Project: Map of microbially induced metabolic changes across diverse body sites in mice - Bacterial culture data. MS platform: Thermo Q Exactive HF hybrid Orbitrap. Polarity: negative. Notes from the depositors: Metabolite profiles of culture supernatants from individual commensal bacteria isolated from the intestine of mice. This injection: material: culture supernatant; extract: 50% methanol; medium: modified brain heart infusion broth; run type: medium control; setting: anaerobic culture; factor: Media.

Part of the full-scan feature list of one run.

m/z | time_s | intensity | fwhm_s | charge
252.145 | 503 | 1.9e4 | 3 | -
355.172 | 503 | 1.8e4 | 2 | -
191.928 | 503 | 1.6e4 | 8 | -
145.941 | 503 | 1.6e4 | 10 | -
338.857 | 503 | 1.4e4 | 5 | -
138.906 | 503 | 1.4e4 | 7 | -
572.266 | 503 | 1.3e4 | 3 | -
243.058 | 503 | 8.8e4 | 4 | -
174.087 | 503 | 7.8e4 | 3 | -
503.159 | 503 | 3.9e4 | 3 | -
385.255 | 503 | 3.2e4 | 3 | -
463.265 | 503 | 1.7e4 | 4 | -
284.135 | 504 | 1.1e5 | 2 | -
232.093 | 504 | 5.8e4 | 3 | -
566.748 | 504 | 3.4e4 | 3 | -
335.132 | 504 | 3.0e4 | 4 | -
290.134 | 504 | 2.8e4 | 3 | -
288.119 | 504 | 2.1e4 | 5 | -
478.676 | 504 | 1.3e4 | 3 | -
660.308 | 505 | 5.3e4 | 4 | 1
586.281 | 505 | 4.8e4 | 3 | 1
327.166 | 505 | 3.6e4 | 2 | -
346.054 | 505 | 3.1e4 | 4 | -
456.208 | 505 | 1.9e4 | 5 | -
519.239 | 505 | 1.2e4 | 4 | -
461.187 | 506 | 5.8e4 | 4 | 1
559.268 | 506 | 3.2e4 | 3 | -
100.926 | 506 | 3.2e4 | 13 | -
171.006 | 506 | 2.9e4 | 4 | -
318.129 | 506 | 2.9e4 | 4 | -
511.322 | 506 | 2.7e4 | 2 | -
389.221 | 506 | 1.9e4 | 3 | -
169.952 | 506 | 1.2e4 | 9 | -
157.967 | 506 | 1.2e4 | 12 | -
550.213 | 506 | 1.1e5 | 4 | 1
746.352 | 506 | 9.5e4 | 3 | 1
332.145 | 506 | 8.4e4 | 3 | -
276.119 | 506 | 4.4e4 | 6 | -
301.129 | 506 | 4.3e4 | 2 | -
358.171 | 506 | 1.2e4 | 4 | -
366.213 | 507 | 1.2e5 | 3 | 1
210.087 | 507 | 1.1e5 | 3 | -
203.066 | 507 | 9.7e4 | 5 | 1
403.181 | 507 | 7.3e4 | 4 | 1
503.159 | 507 | 3.4e4 | 4 | -
676.303 | 507 | 2.0e4 | 3 | -
296.085 | 507 | 1.2e4 | 3 | -
419.176 | 507 | 1.2e4 | 4 | -
246.108 | 508 | 1.2e5 | 3 | -
393.151 | 508 | 1.1e5 | 3 | -
549.165 | 508 | 1.0e5 | 3 | 1
260.087 | 508 | 7.0e4 | 2 | -
464.122 | 508 | 6.1e4 | 2 | -
365.194 | 508 | 4.7e4 | 2 | -
722.297 | 508 | 4.0e4 | 3 | -
432.184 | 508 | 3.8e4 | 3 | -
435.234 | 508 | 3.3e4 | 4 | -
488.197 | 508 | 2.2e4 | 7 | 1
306.129 | 508 | 1.7e4 | 3 | -
119.924 | 508 | 1.4e4 | 16 | -
343.160 | 508 | 1.2e4 | 9 | -
487.213 | 509 | 7.3e4 | 3 | -
126.880 | 509 | 5.0e4 | 6 | -
336.857 | 509 | 4.7e4 | 5 | -
367.070 | 509 | 4.7e4 | 5 | -
320.171 | 509 | 4.6e4 | 3 | 1
385.171 | 509 | 3.4e4 | 4 | -
433.192 | 509 | 3.4e4 | 3 | -
160.841 | 509 | 3.3e4 | 5 | -
162.838 | 509 | 3.0e4 | 5 | -
170.870 | 509 | 3.0e4 | 5 | -
373.171 | 509 | 2.8e4 | 3 | -
268.142 | 509 | 2.4e4 | 2 | -
136.909 | 509 | 2.3e4 | 6 | -
304.113 | 509 | 1.9e4 | 7 | -
454.301 | 509 | 1.5e4 | 4 | -
414.270 | 509 | 1.4e4 | 4 | -
338.182 | 509 | 1.2e5 | 4 | 1
414.197 | 509 | 7.1e4 | 3 | -
547.224 | 509 | 6.5e4 | 2 | -
346.124 | 509 | 4.9e4 | 3 | -
460.203 | 509 | 4.1e4 | 3 | -
594.250 | 509 | 2.4e4 | 11 | -
526.249 | 509 | 2.0e4 | 4 | -
544.223 | 509 | 2.0e4 | 2 | -
465.244 | 509 | 1.3e4 | 4 | -
355.233 | 509 | 1.2e4 | 5 | -
219.061 | 510 | 1.1e5 | 2 | -
373.207 | 510 | 8.0e4 | 2 | 1
324.166 | 510 | 6.9e4 | 6 | 1
704.326 | 510 | 6.9e4 | 5 | -
368.192 | 510 | 6.1e4 | 3 | -
352.197 | 510 | 4.0e4 | 2 | -
262.103 | 510 | 3.0e4 | 4 | -
587.266 | 510 | 2.5e4 | 3 | -
343.208 | 510 | 2.3e4 | 5 | 1
357.176 | 510 | 2.2e4 | 5 | -
273.119 | 510 | 2.0e4 | 3 | -
357.224 | 510 | 2.0e4 | 4 | -
543.239 | 510 | 1.6e4 | 4 | -
431.179 | 510 | 1.5e4 | 7 | -
691.231 | 510 | 1.3e4 | 3 | -
486.291 | 510 | 1.2e4 | 6 | -
259.103 | 511 | 1.1e5 | 2 | -
88.040 | 511 | 9.9e4 | 5 | -
311.036 | 511 | 6.0e4 | 5 | 1
185.056 | 511 | 2.7e4 | 3 | -
341.145 | 511 | 2.5e4 | 3 | -
200.017 | 511 | 1.7e4 | 3 | -
115.003 | 511 | 1.6e4 | 5 | -
218.077 | 512 | 7.8e4 | 3 | -
329.218 | 512 | 7.1e4 | 4 | 1
358.106 | 512 | 5.9e4 | 3 | -
396.187 | 512 | 5.9e4 | 4 | -
285.101 | 512 | 4.9e4 | 2 | -
343.233 | 512 | 4.6e4 | 4 | -
433.155 | 512 | 3.8e4 | 3 | -
188.067 | 512 | 3.0e4 | 3 | -
487.286 | 512 | 2.7e4 | 2 | -
294.157 | 512 | 2.2e4 | 3 | -
329.145 | 512 | 1.6e4 | 3 | -
257.124 | 512 | 6.6e4 | 5 | 1
559.234 | 512 | 5.2e4 | 3 | 1
429.197 | 512 | 2.4e4 | 3 | -
453.208 | 512 | 2.2e4 | 3 | -
387.234 | 512 | 2.0e4 | 3 | -
336.166 | 512 | 1.6e4 | 3 | -
346.054 | 512 | 1.2e4 | 4 | -
136.891 | 513 | 4.5e4 | 7 | -
290.098 | 513 | 4.1e4 | 3 | -
78.959 | 513 | 3.8e4 | 3 | -
112.040 | 513 | 3.4e4 | 5 | -
171.910 | 513 | 3.4e4 | 4 | -
543.687 | 513 | 2.8e4 | 2 | -
190.017 | 513 | 2.6e4 | 5 | -
238.993 | 513 | 2.6e4 | 3 | -
371.155 | 514 | 1.2e5 | 3 | -
575.229 | 514 | 1.1e5 | 2 | 1
260.087 | 514 | 1.0e5 | 3 | -
310.150 | 514 | 4.5e4 | 2 | -
222.048 | 514 | 3.5e4 | 2 | -
215.066 | 514 | 3.1e4 | 4 | -
415.229 | 514 | 2.7e4 | 4 | 1
236.022 | 514 | 1.8e4 | 3 | -
549.276 | 514 | 1.4e4 | 4 | -
209.997 | 514 | 1.3e4 | 3 | -
309.004 | 514 | 1.2e4 | 2 | -
359.228 | 515 | 1.2e5 | 4 | 1
673.266 | 515 | 1.2e5 | 3 | 1
373.190 | 515 | 5.7e4 | 2 | -
423.161 | 515 | 5.6e4 | 3 | 2
420.233 | 515 | 4.8e4 | 4 | 1
688.349 | 515 | 3.8e4 | 2 | 1
333.140 | 515 | 3.7e4 | 3 | -
253.986 | 515 | 3.6e4 | 3 | -
114.949 | 515 | 2.9e4 | 2 | -
155.058 | 515 | 2.4e4 | 3 | -
93.045 | 515 | 2.3e4 | 6 | -
451.229 | 515 | 2.2e4 | 4 | -
191.986 | 515 | 1.8e4 | 3 | -
381.187 | 515 | 1.7e4 | 4 | -
698.308 | 515 | 1.6e4 | 4 | -
100.914 | 515 | 1.3e4 | 19 | -
203.928 | 515 | 4.3e4 | 10 | 1
257.064 | 515 | 4.1e4 | 2 | -
369.196 | 515 | 2.5e4 | 3 | -
200.933 | 515 | 1.9e4 | 10 | -
159.938 | 515 | 1.7e4 | 10 | -
84.938 | 515 | 1.7e4 | 10 | -
400.229 | 515 | 1.4e4 | 3 | -
644.305 | 516 | 8.8e4 | 2 | -
344.090 | 516 | 7.7e4 | 3 | -
374.130 | 516 | 6.8e4 | 2 | -
243.061 | 516 | 2.7e4 | 3 | -
373.218 | 516 | 2.6e4 | 4 | -
502.249 | 516 | 2.5e4 | 4 | -
289.114 | 516 | 1.7e4 | 6 | -
382.171 | 516 | 1.5e4 | 8 | -
329.193 | 516 | 1.3e4 | 4 | -
711.401 | 516 | 1.3e4 | 3 | -
488.197 | 517 | 1.2e5 | 3 | 1
301.186 | 517 | 1.1e5 | 4 | -
333.058 | 517 | 6.1e4 | 2 | -
372.223 | 517 | 5.7e4 | 4 | 1
308.160 | 517 | 4.5e4 | 3 | -
335.156 | 517 | 3.2e4 | 4 | -
312.153 | 517 | 2.3e4 | 2 | -
416.249 | 517 | 2.0e4 | 4 | 1
341.218 | 517 | 1.6e4 | 3 | -
425.213 | 517 | 1.2e4 | 4 | -
458.260 | 517 | 1.2e4 | 3 | -
297.020 | 517 | 1.2e4 | 3 | -
161.045 | 517 | 1.1e5 | 6 | -
386.239 | 517 | 8.6e4 | 3 | -
406.217 | 517 | 8.2e4 | 3 | 1
137.035 | 517 | 6.3e4 | 94 | -
359.192 | 517 | 5.6e4 | 3 | -
207.050 | 517 | 5.3e4 | 5 | -
462.182 | 517 | 4.8e4 | 2 | -
306.093 | 517 | 4.7e4 | 4 | -
404.140 | 517 | 4.0e4 | 2 | -
118.050 | 517 | 2.9e4 | 4 | -
168.066 | 517 | 2.7e4 | 4 | -
270.156 | 517 | 2.6e4 | 3 | -
340.161 | 517 | 2.3e4 | 5 | -
147.066 | 517 | 2.1e4 | 6 | -
500.281 | 517 | 2.0e4 | 3 | -
444.171 | 517 | 2.0e4 | 3 | -
377.184 | 517 | 1.8e4 | 3 | -
473.270 | 517 | 1.4e4 | 3 | -
267.010 | 517 | 1.4e4 | 4 | -
412.254 | 517 | 1.2e4 | 3 | -
373.207 | 518 | 8.3e4 | 4 | 1
322.043 | 518 | 7.0e4 | 4 | -
317.145 | 518 | 4.2e4 | 4 | -
224.067 | 518 | 4.2e4 | 3 | -
296.135 | 518 | 3.9e4 | 2 | -
389.130 | 518 | 3.7e4 | 3 | -
171.040 | 518 | 2.9e4 | 2 | -
402.234 | 518 | 2.7e4 | 4 | -
217.118 | 518 | 2.6e4 | 3 | -
361.135 | 518 | 1.6e4 | 4 | -
704.235 | 518 | 1.3e4 | 2 | -
430.228 | 518 | 1.3e4 | 9 | -
145.931 | 519 | 4.5e4 | 16 | -
532.235 | 519 | 2.8e4 | 3 | -
326.145 | 519 | 1.9e4 | 3 | -
274.151 | 520 | 4.3e4 | 4 | -
172.946 | 520 | 2.6e4 | 7 | -
201.051 | 520 | 2.0e4 | 4 | -
219.061 | 520 | 1.3e4 | 3 | -
115.943 | 520 | 1.2e4 | 8 | -
175.957 | 520 | 1.2e4 | 5 | -
201.956 | 520 | 9.3e4 | 7 | 1
260.135 | 520 | 9.0e4 | 2 | -
230.125 | 520 | 6.9e4 | 2 | -
362.049 | 520 | 6.4e4 | 5 | 1
211.083 | 520 | 5.0e4 | 5 | -
549.214 | 520 | 4.6e4 | 4 | -
283.103 | 520 | 4.5e4 | 3 | -
100.926 | 520 | 4.5e4 | 7 | -
260.087 | 520 | 4.4e4 | 3 | -
316.059 | 520 | 2.6e4 | 4 | -
300.047 | 520 | 2.1e4 | 5 | -
318.129 | 520 | 2.1e4 | 5 | -
443.629 | 520 | 2.0e4 | 5 | 2
446.260 | 520 | 1.8e4 | 3 | -
259.021 | 520 | 1.7e4 | 4 | -
455.260 | 520 | 1.4e4 | 3 | -
312.130 | 520 | 1.4e4 | 3 | -
247.056 | 520 | 1.3e4 | 3 | -
287.171 | 520 | 1.3e4 | 4 | -
515.281 | 520 | 1.2e4 | 4 | -
597.190 | 520 | 1.2e4 | 3 | -
469.276 | 521 | 5.6e4 | 5 | 1
259.140 | 521 | 3.1e4 | 2 | -
460.221 | 521 | 2.1e4 | 2 | -
174.933 | 521 | 1.3e4 | 10 | -
98.939 | 522 | 1.2e5 | 22 | -
113.926 | 522 | 1.1e5 | 7 | -
102.932 | 522 | 6.4e4 | 21 | -
117.919 | 522 | 6.3e4 | 7 | -
142.928 | 522 | 5.9e4 | 7 | -
129.936 | 522 | 5.8e4 | 5 | -
114.988 | 522 | 4.4e4 | 3 | -
226.965 | 522 | 3.3e4 | 3 | -
128.928 | 522 | 2.8e4 | 11 | -
174.925 | 522 | 2.3e4 | 5 | -
97.931 | 522 | 1.9e4 | 10 | -
160.935 | 522 | 1.7e4 | 4 | -
163.897 | 522 | 1.4e4 | 5 | -
157.967 | 522 | 1.3e4 | 7 | -
302.145 | 523 | 4.7e4 | 3 | -
217.118 | 523 | 2.9e4 | 3 | -
361.171 | 523 | 2.2e4 | 4 | -
347.192 | 523 | 1.2e4 | 2 | -
301.161 | 524 | 8.8e4 | 2 | -
331.161 | 524 | 6.4e4 | 3 | -
345.176 | 524 | 2.9e4 | 5 | -
540.169 | 524 | 1.8e4 | 3 | -
303.166 | 524 | 1.5e4 | 4 | -
375.187 | 524 | 1.2e4 | 3 | -
273.155 | 524 | 4.3e4 | 3 | -
210.949 | 524 | 2.2e4 | 4 | -
243.930 | 525 | 3.9e4 | 4 | -
621.198 | 525 | 2.5e4 | 5 | -
414.281 | 525 | 1.6e4 | 4 | -
186.933 | 525 | 1.6e4 | 6 | -
304.066 | 525 | 1.5e4 | 5 | -
228.063 | 525 | 1.3e4 | 3 | -
364.064 | 525 | 1.2e4 | 3 | -
292.922 | 526 | 9.4e4 | 3 | -
216.927 | 526 | 8.8e4 | 3 | -
229.936 | 526 | 8.7e4 | 4 | -
347.155 | 526 | 5.9e4 | 3 | -
287.993 | 526 | 5.3e4 | 3 | -
226.829 | 526 | 4.6e4 | 5 | -
296.818 | 526 | 4.1e4 | 3 | -
188.941 | 526 | 3.7e4 | 4 | -
260.124 | 526 | 3.5e4 | 3 | -
203.103 | 526 | 3.2e4 | 2 | -
237.896 | 526 | 2.8e4 | 3 | -
382.074 | 526 | 2.7e4 | 4 | -
180.930 | 526 | 2.6e4 | 6 | -
241.891 | 526 | 2.5e4 | 6 | -
395.239 | 526 | 2.3e4 | 3 | -
202.119 | 526 | 2.0e4 | 4 | -
224.881 | 526 | 1.8e4 | 3 | -
251.876 | 526 | 1.7e4 | 4 | -
314.904 | 526 | 1.7e4 | 3 | -
179.883 | 526 | 1.7e4 | 3 | -
288.130 | 526 | 1.5e4 | 3 | -
386.275 | 526 | 1.5e4 | 3 | -
186.964 | 526 | 1.4e4 | 4 | -
198.917 | 526 | 1.3e4 | 3 | -
157.930 | 526 | 1.3e4 | 4 | -
119.975 | 526 | 1.3e4 | 6 | -
147.029 | 526 | 1.1e5 | 6 | 1
112.040 | 526 | 1.0e5 | 6 | 1
190.017 | 526 | 9.4e4 | 6 | -
132.867 | 526 | 8.2e4 | 3 | -
88.988 | 526 | 6.8e4 | 6 | -
134.864 | 526 | 4.5e4 | 3 | -
134.865 | 526 | 2.8e4 | 2 | -
224.802 | 526 | 2.6e4 | 5 | -
133.014 | 526 | 2.5e4 | 6 | -
145.013 | 526 | 2.2e4 | 6 | -
185.946 | 526 | 1.8e4 | 4 | -
136.862 | 526 | 1.8e4 | 4 | -
333.998 | 526 | 1.3e4 | 4 | -
159.029 | 526 | 1.3e4 | 7 | -
61.988 | 527 | 1.1e5 | 7 | -
208.916 | 527 | 7.0e4 | 5 | -
278.897 | 527 | 4.2e4 | 4 | -
216.853 | 527 | 3.4e4 | 5 | -
504.145 | 527 | 3.1e4 | 5 | 1
116.035 | 527 | 2.7e4 | 104 | -
402.197 | 527 | 2.3e4 | 3 | -
390.868 | 527 | 2.2e4 | 4 | -
549.177 | 527 | 2.2e4 | 3 | -
129.019 | 527 | 2.0e4 | 7 | -
248.908 | 527 | 1.5e4 | 5 | -
306.967 | 527 | 1.5e4 | 5 | -
117.019 | 527 | 1.3e4 | 19 | -
180.921 | 527 | 1.2e4 | 4 | -
165.018 | 528 | 8.2e4 | 9 | 1
275.123 | 528 | 7.6e4 | 2 | -
251.912 | 528 | 6.6e4 | 6 | -
296.064 | 528 | 5.8e4 | 9 | 1
215.066 | 528 | 3.3e4 | 8 | -
515.317 | 528 | 3.0e4 | 3 | -
531.192 | 528 | 2.8e4 | 7 | 1
149.045 | 528 | 2.5e4 | 7 | -
403.134 | 528 | 2.4e4 | 7 | 1
550.188 | 528 | 2.4e4 | 3 | 2
164.926 | 528 | 2.0e4 | 6 | -
503.208 | 528 | 2.0e4 | 2 | -
101.024 | 528 | 1.6e4 | 8 | -
288.107 | 528 | 1.3e4 | 10 | -
117.928 | 528 | 8.8e4 | 65 | 1
178.948 | 528 | 7.0e4 | 7 | -
114.933 | 528 | 3.9e4 | 36 | -
242.942 | 528 | 3.7e4 | 7 | -
304.912 | 528 | 3.7e4 | 5 | -
278.980 | 528 | 1.2e4 | 6 | -
282.156 | 529 | 8.6e4 | 4 | 1
171.910 | 530 | 6.4e4 | 13 | -
117.918 | 530 | 3.5e4 | 4 | -
75.008 | 530 | 1.4e4 | 18 | -
301.198 | 531 | 1.7e4 | 3 | -
174.912 | 531 | 1.7e4 | 7 | -
398.250 | 531 | 1.4e4 | 4 | -
273.192 | 531 | 2.8e4 | 3 | -
96.987 | 531 | 1.7e4 | 5 | -
175.958 | 532 | 8.3e4 | 8 | -
132.867 | 533 | 6.1e4 | 6 | -
134.865 | 533 | 2.3e4 | 8 | -
97.931 | 533 | 1.7e4 | 5 | -
136.862 | 533 | 1.4e4 | 4 | -
158.938 | 534 | 5.7e4 | 13 | -
100.926 | 534 | 5.1e4 | 7 | -
118.926 | 534 | 1.9e4 | 75 | -
203.928 | 534 | 1.6e4 | 16 | -
100.914 | 534 | 1.9e4 | 3 | -
115.897 | 534 | 1.6e4 | 3 | -
188.949 | 535 | 2.7e4 | 15 | -
331.106 | 536 | 2.4e4 | 7 | -
273.977 | 536 | 1.9e4 | 15 | 1
569.681 | 536 | 1.6e4 | 5 | 1
119.924 | 536 | 1.3e4 | 9 | -
145.930 | 537 | 4.5e4 | 41 | -
245.946 | 537 | 1.7e4 | 39 | -
202.957 | 537 | 1.2e4 | 36 | -
224.802 | 537 | 1.8e4 | 3 | -
172.946 | 537 | 1.6e4 | 23 | -
146.927 | 537 | 1.5e4 | 5 | -
173.962 | 537 | 1.3e4 | 23 | -
243.967 | 538 | 8.3e4 | 23 | -
578.686 | 538 | 4.5e4 | 4 | 2
100.952 | 538 | 2.2e4 | 8 | -
